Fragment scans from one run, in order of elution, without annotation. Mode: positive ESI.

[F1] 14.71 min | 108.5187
Mass	Intensity
84.0013	15
87.0041	36
88.0054	52
89.0083	16
91.9673	13
94.0099	21
96.0123	25
97.0109	13
98.0139	100
98.9508	11
100.0159	16
101.0113	18
105.0154	20
106.0169	71

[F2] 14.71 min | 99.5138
Mass	Intensity
79.0013	10
87.0045	7
88.0059	71
89.0040	11
89.9487	4
93.9616	2
96.0135	2
97.0111	100
98.0079	26

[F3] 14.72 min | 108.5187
Mass	Intensity
74.9995	8
78.0014	12
87.0064	86
88.0051	12
93.0056	8
95.0153	14
96.0104	47
97.0102	38
98.0149	100
98.9528	9
99.0176	7
104.0383	7
105.0144	8
106.0159	23

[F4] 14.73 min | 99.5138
Mass	Intensity
87.0063	19
88.0053	52
88.0255	3
89.0033	12
89.0859	5
89.9501	5
92.9481	10
96.0115	21
97.0110	100
97.0325	4
98.0088	38

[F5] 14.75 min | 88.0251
Mass	Intensity
77.0016	40
78.0009	54
86.0093	100

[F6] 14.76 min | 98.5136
Mass	Intensity
78.0004	6
86.0091	10
86.9617	2
87.0056	93
88.0073	5
90.0120	1
90.9486	5
95.0123	7
95.0327	1
96.0108	100
97.0102	13

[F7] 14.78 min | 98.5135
Mass	Intensity
77.0032	2
78.0016	5
78.1018	1
79.0202	2
82.9998	1
86.0073	6
87.0059	100
88.0079	3
88.9539	2
90.0103	2
90.9490	11
95.0122	4
96.0110	90
97.0133	9

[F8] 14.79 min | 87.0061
Mass	Intensity
76.9359	100
77.0045	92
87.0056	58

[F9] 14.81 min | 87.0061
Mass	Intensity
77.0026	26
87.0058	100

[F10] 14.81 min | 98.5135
Mass	Intensity
77.0021	2
78.0012	5
82.9994	1
86.0089	17
87.0059	100
87.0362	1
87.0656	2
88.0070	4
89.0034	2
90.9498	4
95.0119	7
96.0109	86
96.9881	1
97.0125	12

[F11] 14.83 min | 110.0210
Mass	Intensity
78.0015	6
82.9991	2
86.0088	8
87.0061	100
88.0070	3
95.0138	5
96.0112	68
97.0102	3
98.0148	11
99.0150	34
99.9495	5
100.0154	3
105.0153	5
108.0187	3

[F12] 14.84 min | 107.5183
Mass	Intensity
75.0100	10
77.0042	40
78.0003	24
78.9329	9
84.0137	8
86.0075	100
88.9569	12
93.0204	31
95.0143	79
96.0107	19
97.9532	27
100.9465	9
104.0020	13
104.0179	12

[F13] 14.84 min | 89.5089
Mass	Intensity
78.0008	7
86.0082	10
87.0060	100
88.0089	2

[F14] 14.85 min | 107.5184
Mass	Intensity
77.0049	17
78.0021	9
84.0169	34
86.0086	100
87.0045	16
93.0225	17
95.0129	64
96.0105	26
98.0187	6
99.0136	6
100.1264	4
104.0149	9
105.0158	13
105.0291	15

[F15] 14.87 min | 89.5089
Mass	Intensity
78.0005	11
82.9983	1
86.0087	12
87.0060	100

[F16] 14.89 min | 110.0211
Mass	Intensity
78.0012	8
82.9997	2
86.0088	8
87.0059	100
88.0078	3
95.0135	5
96.0111	70
97.0103	3
98.0157	6
99.0145	34
99.9504	2
105.0148	5
108.0196	5
110.0191	3

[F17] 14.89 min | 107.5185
Mass	Intensity
77.0027	15
86.0077	95
87.0050	100
88.9540	28
90.9482	35
93.0185	68
95.0124	47
96.0103	36
104.0199	50

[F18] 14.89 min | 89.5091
Mass	Intensity
78.0019	5
79.0030	1
86.0089	10
87.0061	100
88.0078	2

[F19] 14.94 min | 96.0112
Mass	Intensity
77.9040	2
77.9438	1
78.0019	11
81.9378	1
85.0082	3
86.0087	10
86.8944	1
86.9859	1
87.0066	100
88.0102	3
90.9498	10
96.0113	48

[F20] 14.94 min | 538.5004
Mass	Intensity
310.8465	15
419.1247	16
451.4939	15
465.1509	17
494.1160	20
498.4858	32
500.9965	27
507.5066	45
508.0074	18
510.0009	100
510.5078	24
516.1464	22
519.0062	70
519.4945	17

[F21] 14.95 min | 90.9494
Mass	Intensity
78.0010	3
79.0147	2
80.0020	1
81.9411	1
87.0063	100
88.0086	1
90.9500	10

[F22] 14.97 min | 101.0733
Mass	Intensity
74.9355	8
79.0210	11
87.0058	28
88.0066	37
88.0247	24
89.0055	9
90.0051	10
90.9503	56
91.9490	5
92.9498	11
94.9464	5
96.0113	6
97.0121	100
98.0101	26

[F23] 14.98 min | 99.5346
Mass	Intensity
78.0009	8
79.0000	1
79.0197	1
86.0081	4
87.0063	100
88.0058	3
88.0266	3
90.9498	12
95.0144	4
96.0114	61
97.0103	3
97.0309	1
97.9702	1
98.0087	2

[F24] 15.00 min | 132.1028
Mass	Intensity
78.0044	10
79.0029	15
86.0988	56
88.0037	16
90.9013	13
90.9494	83
97.0127	18
108.9545	11
112.0350	12
113.9659	100
115.9658	20
125.9620	23
126.9711	18
132.1015	24

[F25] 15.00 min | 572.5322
Mass	Intensity
131.0050	15
174.8978	13
187.9939	18
268.9052	16
299.8053	16
337.1976	19
429.9464	15
469.2704	17
493.7603	14
526.4993	100
527.0187	34
527.3875	14
539.4966	38
540.4998	28

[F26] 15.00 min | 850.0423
Mass	Intensity
254.9717	22
299.9251	9
319.9434	13
322.8879	9
366.3344	9
451.9465	10
543.9703	24
563.9705	13
655.9807	13
675.9880	18
676.9742	11
808.0002	100
809.0082	12
850.0460	33

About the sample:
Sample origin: Mus musculus
MS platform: maXis
Study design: Mouse liver samples from models of steatohepatitis progressing to hepatocellular carcinoma (MUP-uPA diet model and STAM model) with different immune-deficient genotypes. Metabolomics compares genotypes against wild type.
Preparation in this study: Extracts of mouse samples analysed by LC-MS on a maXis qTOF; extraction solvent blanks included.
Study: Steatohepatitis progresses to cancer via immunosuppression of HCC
